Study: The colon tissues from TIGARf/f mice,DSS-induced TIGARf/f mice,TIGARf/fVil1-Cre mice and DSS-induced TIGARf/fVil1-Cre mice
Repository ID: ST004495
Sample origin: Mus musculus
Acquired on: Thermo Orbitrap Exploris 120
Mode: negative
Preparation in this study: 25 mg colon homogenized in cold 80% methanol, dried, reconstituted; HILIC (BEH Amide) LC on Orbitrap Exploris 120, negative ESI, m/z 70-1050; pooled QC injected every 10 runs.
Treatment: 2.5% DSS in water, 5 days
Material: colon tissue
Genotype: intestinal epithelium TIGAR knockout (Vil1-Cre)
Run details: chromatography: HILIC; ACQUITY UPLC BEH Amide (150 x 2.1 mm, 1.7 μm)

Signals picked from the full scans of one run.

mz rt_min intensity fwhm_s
146.9660 0.60 3.1e6 4
146.9660 0.66 3.2e6 7
174.0077 0.67 1.5e6 2
160.0103 0.67 1.4e6 2
349.0222 0.67 1.6e6 2
185.9945 0.70 4.0e6 2
180.0315 0.71 8.6e6 1
208.0264 0.72 9.5e6 2
146.9660 0.75 3.2e6 24
353.2116 0.75 1.6e6 2
223.0373 0.76 3.1e6 1
208.0265 0.79 3.9e6 2
188.9863 0.81 8.4e6 2
349.0018 0.83 3.9e6 1
201.0226 0.84 1.1e7 2
293.1792 0.86 1.7e7 1
337.2055 0.86 3.1e6 1
187.0070 0.86 2.8e6 2
172.9914 0.87 5.8e7 2
93.0345 0.87 2.9e6 2
473.2822 0.87 7.8e7 1
265.1479 0.87 4.7e7 2
309.1741 0.87 9.6e6 1
555.2856 0.87 2.8e6 1
465.3041 0.88 3.0e7 1
547.3071 0.88 1.4e6 2
250.1449 0.88 4.2e6 2
381.2310 0.88 2.1e6 2
463.2884 0.89 7.8e6 2
333.0075 0.89 4.2e6 2
655.4214 0.89 2.0e6 2
773.5876 0.89 2.7e6 1
564.3442 0.90 4.2e6 2
353.1997 0.90 5.5e6 2
491.3410 0.90 4.9e6 2
695.3115 0.90 1.6e6 1
183.0047 0.91 1.7e6 2
585.3288 0.91 3.7e7 2
301.1662 0.91 3.5e6 2
515.3530 0.91 2.3e6 1
423.3265 0.91 2.2e6 2
667.3316 0.91 1.4e6 2
479.2834 0.92 9.0e6 2
517.2661 0.92 8.9e6 1
648.3247 0.92 2.7e6 2
645.2950 0.92 2.5e6 3
223.0283 0.92 1.9e6 3
621.3052 0.92 1.8e6 1
118.9926 0.92 1.6e6 1
339.2323 0.93 3.5e8 2
485.2823 0.93 1.9e7 1
321.0438 0.93 1.0e7 2
421.2358 0.93 2.7e6 2
163.1136 0.93 2.6e6 2
291.1965 0.93 1.7e6 2
443.2470 0.93 3.3e8 2
479.2238 0.93 1.6e7 2
525.2504 0.93 1.4e7 2
887.5016 0.93 1.1e7 1
333.2288 0.93 8.0e6 2
503.2138 0.93 7.9e6 2
202.0788 0.93 6.4e6 2
506.2428 0.93 5.8e6 2
427.2147 0.93 5.7e6 2
541.2239 0.93 1.7e6 2
545.2615 0.93 1.6e6 2
203.0870 0.93 1.6e6 2
359.1524 0.93 7.7e6 2
403.2156 0.93 6.7e6 2
563.2351 0.93 4.3e6 2
397.2261 0.93 3.2e6 2
355.2274 0.93 2.3e6 2
233.1547 0.94 1.5e7 1
247.1703 0.94 1.3e7 1
375.1843 0.94 5.1e7 2
205.1598 0.94 4.0e7 1
291.0909 0.94 1.5e6 2
435.1510 0.94 1.5e6 1
501.2347 0.95 1.9e6 2
317.1973 0.95 1.6e6 1
255.0207 0.95 1.5e6 2
339.1993 0.96 4.5e7 2
211.1340 0.96 2.6e6 2
421.2027 0.96 1.7e6 3
221.1547 0.96 1.8e6 3
481.2990 0.97 5.8e6 2
301.1661 0.97 5.2e8 2
361.1866 0.97 8.7e7 2
603.3394 0.97 4.5e7 1
374.2444 0.97 1.1e7 2
337.1428 0.97 8.0e6 2
585.3287 0.97 3.6e6 1
434.2659 0.97 1.9e6 2
441.2522 0.97 1.9e6 2
347.1705 0.97 1.6e6 2
239.0598 0.97 1.5e6 2
325.1843 0.98 6.8e7 3
344.1712 0.98 1.5e7 2
202.0788 0.98 6.0e6 2
407.1870 0.98 3.3e6 3
